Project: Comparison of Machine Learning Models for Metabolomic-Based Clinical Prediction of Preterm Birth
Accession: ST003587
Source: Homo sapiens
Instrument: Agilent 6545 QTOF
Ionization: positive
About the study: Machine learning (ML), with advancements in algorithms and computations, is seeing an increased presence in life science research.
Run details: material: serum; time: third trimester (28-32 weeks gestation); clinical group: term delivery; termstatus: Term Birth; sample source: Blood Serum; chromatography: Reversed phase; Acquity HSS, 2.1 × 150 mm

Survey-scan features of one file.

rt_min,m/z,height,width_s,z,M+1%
2.79,122.964,1.5e3,158,-,-
2.81,224.127,3.2e3,6,1,14
2.81,240.122,1.2e3,13,-,-
2.81,164.068,1.5e3,7,-,-
2.82,185.042,1.3e3,7,-,-
2.83,84.960,2.8e3,163,-,-
2.83,334.172,3.1e3,5,1,15
2.84,216.122,1.5e3,3,-,-
2.84,162.052,7.3e2,6,-,-
2.85,184.040,1.8e3,7,-,-
2.85,240.083,1.7e3,7,-,-
2.85,299.159,1.6e3,6,-,-
2.85,307.161,1.4e3,6,-,-
2.85,321.141,4.0e3,5,1,14
2.85,181.094,1.7e3,15,-,-
2.85,218.174,1.5e3,4,-,-
2.85,284.110,9.4e2,7,-,-
2.86,182.078,2.0e3,7,-,-
2.86,212.089,1.3e3,6,-,-
2.86,154.047,1.0e3,6,-,-
2.86,320.157,3.8e3,5,-,-
2.86,106.004,7.6e2,127,-,-
2.87,132.003,5.6e3,144,-,-
2.87,171.062,3.3e3,5,-,-
2.87,130.065,1.1e3,8,-,-
2.87,81.520,7.1e2,22,-,-
2.88,215.088,3.8e3,5,1,10
2.88,224.089,1.8e3,6,-,-
2.88,123.091,1.4e3,27,-,-
2.88,158.026,1.4e3,4,-,-
2.88,221.089,9.6e2,9,-,-
2.88,207.087,5.1e3,5,1,25
2.88,197.078,4.8e3,5,-,-
2.89,167.067,5.3e3,5,-,-
2.89,170.078,1.6e3,7,-,-
2.89,152.107,1.2e3,4,-,-
2.90,125.986,4.5e3,174,-,-
2.90,289.124,1.5e3,5,-,-
2.90,212.127,1.2e3,5,-,-
2.90,200.071,8.0e2,4,-,-
2.90,319.138,7.9e2,4,-,-
2.91,302.146,2.1e3,5,1,16
2.91,158.002,1.9e3,130,-,-
2.91,226.105,1.5e3,10,-,-
2.91,199.057,1.5e3,4,-,-
2.92,222.079,3.0e3,4,-,-
2.92,259.074,2.7e3,4,1,11
2.92,255.083,1.5e3,13,-,-
2.92,102.091,8.3e2,5,-,-
2.93,155.068,9.1e2,13,-,-
2.94,184.169,2.8e3,5,-,-
2.95,117.540,1.1e3,4,-,-
2.96,212.148,1.4e3,4,-,-
2.96,219.053,1.6e3,5,-,-
2.97,156.102,3.4e3,4,-,-
2.97,233.077,2.0e3,4,-,-
2.97,296.064,9.6e2,4,-,-
2.98,264.613,1.4e3,3,2,48
2.98,138.053,3.0e3,6,-,-
2.98,116.070,2.2e3,6,-,-
2.98,188.031,8.6e2,5,-,-
2.99,379.710,3.2e3,3,2,40
2.99,273.093,2.8e3,4,-,-
2.99,181.047,1.4e3,7,-,-
3.00,228.120,1.1e3,4,-,-
3.00,195.063,1.9e3,6,-,-
3.01,180.063,2.2e3,16,-,-
3.01,231.083,5.2e3,4,1,7
3.01,437.310,1.5e3,4,1,25
3.01,395.177,8.2e2,5,-,-
3.01,252.083,7.5e2,5,-,-
3.02,305.119,1.9e3,6,1,18
3.02,291.131,1.4e3,8,-,-
3.02,249.064,1.2e3,4,-,-
3.02,214.143,7.7e2,5,-,-
3.03,218.137,2.2e3,3,-,-
3.03,289.124,2.1e3,5,-,-
3.03,147.030,1.9e3,96,-,-
3.04,203.088,1.8e3,7,-,-
3.04,249.159,1.6e3,6,-,-
3.04,146.117,7.7e2,4,-,-
3.05,178.122,8.5e2,23,-,-
3.06,239.138,3.3e3,10,-,-
3.06,167.067,2.5e3,5,-,-
3.06,238.106,1.2e3,4,-,-
3.07,232.154,2.6e3,7,-,-
3.07,176.073,2.5e3,5,1,11
3.07,171.099,2.6e3,4,-,-
3.07,183.072,1.9e3,4,-,-
3.08,170.117,1.3e3,3,-,-
3.08,192.063,8.3e2,7,-,-
3.09,140.068,4.1e3,22,-,-
3.09,257.099,3.7e3,5,1,13
3.09,185.078,3.6e3,5,1,11
3.09,130.526,2.4e3,4,-,-
3.09,212.090,1.7e3,8,-,-
3.09,279.131,1.5e3,10,-,-
3.09,271.040,1.4e3,3,-,-
3.09,110.012,1.4e3,4,-,-
3.09,293.146,1.1e3,4,-,-
3.09,227.052,1.0e3,5,-,-
3.09,156.037,9.3e2,3,-,-
3.09,151.039,2.0e3,3,2,18
3.09,184.094,1.3e3,8,-,-
3.09,348.187,9.1e2,3,-,-
3.09,337.172,8.6e2,20,-,-
3.09,165.052,8.4e2,6,-,-
3.09,409.242,7.3e2,6,-,-
3.10,163.034,8.3e2,12,-,-
3.10,256.115,7.1e2,4,-,-
3.11,169.096,1.5e3,4,-,-
3.11,235.105,9.5e2,4,-,-
3.11,194.117,7.7e2,19,-,-
3.11,201.109,2.6e3,5,-,-
3.11,144.102,1.8e3,5,-,-
3.12,261.120,4.1e3,13,1,17
3.12,243.119,7.5e2,5,-,-
3.13,172.133,5.2e3,3,1,9
3.13,189.074,9.9e2,6,-,-
3.14,182.077,3.4e3,9,-,-
3.14,251.055,1.9e3,4,-,-
3.14,253.051,7.2e2,3,-,-
3.15,87.028,1.6e3,5,-,-
3.15,319.135,1.3e3,6,-,-
3.15,219.053,5.6e3,5,-,-
3.15,204.159,2.5e3,3,-,-
3.15,107.541,1.3e3,5,-,-
3.15,133.051,1.1e3,4,-,-
3.16,224.127,3.7e3,4,1,15
3.16,282.130,8.8e2,6,-,-
3.16,124.075,8.3e2,7,-,-
3.16,263.135,9.0e2,3,-,-
3.16,144.080,8.8e2,7,-,-
3.17,224.089,3.7e3,8,-,-
3.17,242.100,3.5e3,6,-,-
3.17,173.080,2.3e3,6,-,-
3.17,471.229,1.2e3,3,-,-
3.17,214.076,1.0e3,5,-,-
3.18,227.138,2.6e3,4,1,13
3.18,210.074,1.2e3,9,-,-
3.18,300.133,9.9e2,4,-,-
3.18,235.055,8.3e2,6,-,-
3.20,319.162,5.4e3,15,1,16
3.20,287.109,4.4e3,4,1,10
3.20,258.206,1.0e3,4,-,-
3.20,231.083,4.9e3,5,-,-
3.20,146.117,2.5e3,4,-,-
3.20,168.100,2.1e3,5,-,-
3.20,100.112,1.2e3,4,-,-
3.20,379.182,1.1e3,3,-,-
3.20,155.070,8.5e2,4,-,-
3.20,193.084,7.1e2,5,-,-
3.21,247.114,3.3e3,5,1,11
3.21,185.128,2.9e3,3,-,-
3.21,126.055,1.9e3,4,-,-
3.21,348.188,8.7e2,5,-,-
3.21,227.052,8.1e2,5,-,-
3.22,221.089,5.1e3,4,1,10
3.22,199.106,1.7e3,2,-,-
3.22,108.044,1.1e3,5,-,-
3.22,208.094,3.6e3,11,-,-
3.22,259.114,1.5e3,14,-,-
3.22,142.086,9.9e2,6,-,-
3.23,111.043,1.1e3,3,-,-
3.23,303.103,1.6e3,5,-,-
3.23,334.172,1.2e3,4,-,-
3.24,239.138,5.2e3,4,1,13
3.24,190.143,2.0e3,3,-,-
3.25,214.143,2.2e3,4,-,-
3.25,143.070,1.9e3,4,-,-
3.26,249.064,1.9e3,3,-,-
3.26,140.143,1.0e3,4,-,-
3.26,165.112,3.9e3,4,1,13
3.26,323.156,3.1e3,12,-,-
3.26,102.033,1.6e3,3,-,-
3.26,196.095,1.3e3,10,-,-
3.27,276.143,2.4e3,4,1,13
3.27,290.146,1.0e3,4,-,-
3.27,182.138,8.4e2,4,-,-
3.27,113.059,7.8e2,5,-,-
3.27,169.083,5.1e3,4,1,8
3.27,175.034,3.0e3,5,-,-
3.27,244.128,1.8e3,4,-,-
3.27,169.017,1.7e3,5,-,-
3.27,153.052,1.3e3,6,-,-
3.27,103.075,7.2e2,4,-,-
3.28,335.156,1.2e3,8,-,-
3.28,105.525,7.2e2,6,-,-
3.28,283.164,1.9e3,12,-,-
3.28,164.068,1.4e3,7,-,-
3.28,131.036,7.5e2,6,-,-
3.29,189.075,1.9e3,4,-,-
3.30,255.083,2.2e3,8,1,15
3.30,273.130,1.9e3,7,-,-
3.30,171.098,7.9e2,3,-,-
3.30,258.169,3.1e3,4,-,-
3.30,250.104,2.5e3,4,-,-
3.30,238.104,1.8e3,6,-,-
3.31,256.115,1.4e3,5,-,-
3.31,199.058,4.1e3,6,1,7
3.31,191.092,3.0e3,3,-,-
3.32,142.976,9.3e2,45,-,-
3.32,152.070,8.3e2,5,-,-
3.32,197.128,8.2e2,4,-,-
3.33,582.298,2.5e3,5,1,28
3.33,222.111,9.4e2,15,-,-
3.33,225.073,4.8e3,8,-,-
3.33,180.101,1.8e3,4,-,-
3.33,171.062,1.0e3,6,-,-
3.33,179.085,8.7e2,4,-,-
3.34,271.114,3.9e3,7,1,14
3.34,195.073,3.1e3,3,-,-
3.35,254.100,3.4e3,4,-,-
3.35,127.074,3.1e3,4,-,-
3.35,182.080,3.1e3,5,-,-
3.35,351.151,2.2e3,6,-,-
3.35,378.198,1.0e3,3,-,-
3.35,191.029,8.9e2,4,-,-
3.35,139.073,8.4e2,3,-,-
3.36,207.061,4.0e3,4,1,11
3.36,277.116,1.9e3,7,-,-
3.36,247.048,1.6e3,4,-,-
3.36,136.111,9.9e2,8,-,-
3.36,167.997,9.2e2,4,-,-
3.36,89.530,8.4e2,4,-,-
3.36,169.047,7.8e2,2,-,-
3.36,267.131,1.1e3,3,-,-
3.36,115.075,8.6e2,4,-,-
3.36,418.193,7.6e2,4,-,-
3.36,145.086,7.4e2,4,-,-
3.36,260.148,7.2e2,5,-,-
3.37,432.208,2.8e3,4,1,20
3.37,485.356,7.3e2,4,-,-
3.37,367.148,5.3e3,6,1,16
3.37,243.182,3.4e3,3,2,27
3.37,334.172,2.7e3,3,-,-
3.37,367.182,2.1e3,4,1,17
3.37,179.067,1.5e3,11,-,-
3.37,349.138,7.2e2,7,-,-
3.38,184.097,3.7e3,3,-,-
3.38,241.068,2.5e3,5,1,22
3.38,425.188,2.5e3,3,1,20
3.38,237.073,2.3e3,3,-,-
3.38,445.240,2.3e3,4,-,-
3.38,202.107,2.2e3,3,-,-
3.38,163.034,1.8e3,3,-,-
3.38,170.081,1.5e3,3,-,-
3.38,464.235,1.0e3,5,-,-
3.38,254.138,7.5e2,9,-,-
3.38,120.531,7.3e2,4,-,-
3.38,395.177,1.7e3,6,1,21
3.38,437.310,8.1e2,3,-,-
3.38,219.073,7.3e2,3,-,-
3.39,178.083,2.4e3,14,-,-
3.39,189.123,1.2e3,3,-,-
3.39,316.162,9.8e2,4,-,-
3.39,321.141,2.9e3,3,1,17
3.39,249.156,2.0e3,3,-,-
3.40,120.080,2.3e3,4,-,-
3.40,299.158,1.5e3,4,-,-
3.40,194.079,1.4e3,4,-,-
3.40,358.182,1.1e3,3,-,-
3.41,293.146,5.7e3,6,1,15
3.41,139.051,3.4e3,3,-,-
3.41,323.100,1.8e3,3,-,-
3.41,277.109,9.3e2,2,-,-
3.41,201.109,3.8e3,6,-,-
3.41,256.175,2.2e3,3,-,-
3.41,233.089,7.9e2,4,-,-
3.42,107.541,1.1e3,3,-,-
3.42,87.028,2.2e3,3,-,-
3.42,73.064,2.0e3,4,-,-
3.42,133.051,1.3e3,3,-,-
3.42,154.075,9.7e2,2,-,-
3.43,219.053,3.9e3,3,-,-
3.43,89.059,1.5e3,4,-,-
3.43,145.016,1.4e3,3,-,-
3.43,569.290,1.3e3,4,1,30
3.43,223.143,8.4e2,4,-,-
3.43,126.091,8.3e2,3,-,-
3.43,136.109,7.7e2,4,-,-
3.43,166.084,4.7e3,4,1,7
3.43,111.043,1.6e3,3,-,-
3.43,173.018,1.1e3,4,-,-
3.44,144.101,2.1e3,3,-,-
3.44,167.002,1.4e3,3,-,-
3.44,117.102,3.1e3,3,-,-
3.44,180.063,1.5e3,7,-,-
3.45,241.154,1.3e3,4,-,-
3.45,221.169,8.9e2,4,-,-
3.46,478.250,3.7e3,5,1,23
3.46,379.182,3.0e3,4,1,23
3.46,200.127,2.0e3,4,-,-
3.46,247.114,1.8e3,9,-,-
3.46,693.366,1.6e3,3,1,34
3.46,115.054,2.1e3,4,-,-
3.46,195.063,2.0e3,4,-,-
3.46,548.378,8.3e2,9,1,38
3.46,406.194,7.6e2,3,-,-
3.46,243.044,7.2e2,4,-,-
3.46,485.245,7.1e2,4,-,-
3.47,409.186,5.2e3,2,1,18
3.47,394.232,4.9e3,7,1,17
3.47,130.065,3.9e3,4,1,13
3.47,117.057,3.1e3,4,-,-
3.47,302.146,2.3e3,3,-,-
3.47,373.191,1.4e3,16,-,-
3.47,203.053,1.3e3,6,-,-
3.47,143.072,4.2e3,4,-,-
3.47,249.060,2.5e3,5,1,16
3.47,142.065,2.4e3,4,-,-
3.47,160.075,2.3e3,3,-,-
3.47,91.054,1.8e3,4,-,-
3.47,270.095,1.6e3,4,-,-
3.47,289.048,1.3e3,4,-,-
3.47,507.248,1.2e3,9,-,-
3.47,420.209,1.0e3,5,1,30
3.47,492.229,9.9e2,3,-,-
3.47,635.323,9.3e2,4,-,-
3.47,122.026,8.5e2,5,-,-
3.47,447.132,8.3e2,3,-,-
3.47,304.161,7.9e2,4,-,-
3.48,323.156,1.4e3,5,1,18
3.48,401.214,8.5e2,5,-,-
3.48,707.345,7.5e2,6,1,35
3.48,301.125,3.2e3,5,-,-
3.48,531.277,1.0e3,5,-,-
3.48,596.313,9.3e2,4,-,-
3.49,515.282,2.5e3,3,1,27
3.49,346.176,1.5e3,6,-,-
3.49,238.106,1.4e3,7,-,-
3.49,462.219,8.5e2,11,-,-
3.49,208.101,1.1e3,3,-,-
3.50,464.235,3.1e3,4,1,23
3.50,200.089,2.7e3,4,-,-
3.50,178.132,7.6e2,4,-,-
3.51,114.091,2.5e3,4,-,-
3.51,321.150,1.4e3,7,-,-
3.51,299.112,9.9e2,5,-,-
3.51,197.128,1.4e3,8,-,-
3.51,332.131,1.1e3,4,-,-
3.52,269.098,3.5e3,8,-,-
3.52,172.052,3.5e3,3,1,11
3.52,237.130,1.0e3,3,-,-
3.52,209.137,1.1e3,4,-,-
3.52,255.130,8.4e2,5,-,-
3.53,315.140,1.6e3,10,1,17
3.53,283.114,1.2e3,10,-,-
3.53,258.105,9.4e2,4,-,-
3.53,262.104,8.5e2,4,-,-
3.53,124.046,7.1e2,5,-,-
3.53,168.063,4.7e3,5,1,8
3.53,240.122,2.9e3,5,-,-
3.53,259.114,2.7e3,10,-,-
3.53,189.123,2.4e3,3,-,-
3.53,233.062,1.8e3,3,-,-
3.53,237.159,1.1e3,3,-,-
3.53,177.051,1.0e3,6,-,-
3.53,210.109,1.0e3,6,-,-
3.53,281.112,1.0e3,3,-,-
3.53,199.156,8.4e2,3,-,-
3.54,173.107,1.0e3,3,-,-
3.54,115.075,8.7e2,4,-,-
3.54,102.091,1.3e3,4,-,-
3.55,153.090,8.7e2,5,-,-
3.55,388.182,7.7e2,5,-,-
3.55,167.067,2.6e3,5,-,-
3.55,337.172,2.1e3,5,1,15
3.55,251.136,9.9e2,7,-,-
3.55,575.303,7.7e2,5,-,-
3.56,404.214,4.8e3,6,1,17
3.56,693.365,7.8e2,5,1,46
3.57,319.162,5.4e3,9,-,-
3.57,432.209,4.7e3,6,1,24
3.57,418.226,3.0e3,11,-,-
3.57,448.240,2.2e3,5,1,23
3.57,291.133,1.8e3,4,-,-
3.57,556.308,9.9e2,8,1,44
3.57,113.059,3.5e3,4,-,-
3.57,410.227,2.3e3,6,-,-
3.57,305.096,2.0e3,2,-,-
3.57,150.044,1.4e3,2,-,-
3.57,327.078,1.3e3,3,-,-
3.57,210.043,1.1e3,4,-,-
3.57,193.045,9.1e2,4,-,-
3.57,226.016,7.3e2,4,-,-
3.58,261.136,5.0e3,3,-,-
3.58,299.145,3.9e3,4,1,16
3.58,153.052,3.5e3,3,-,-
3.58,105.525,3.5e3,4,-,-
3.58,131.036,2.1e3,4,-,-
3.58,126.091,1.7e3,4,-,-
3.58,582.297,1.7e3,2,1,23
3.58,261.064,1.5e3,4,-,-
3.58,96.520,1.2e3,4,-,-
3.58,103.590,1.1e3,4,-,-
3.58,56.049,8.0e2,3,-,-
3.58,240.158,7.8e2,3,-,-
3.58,97.991,7.2e2,5,-,-
3.58,95.049,7.1e2,5,-,-
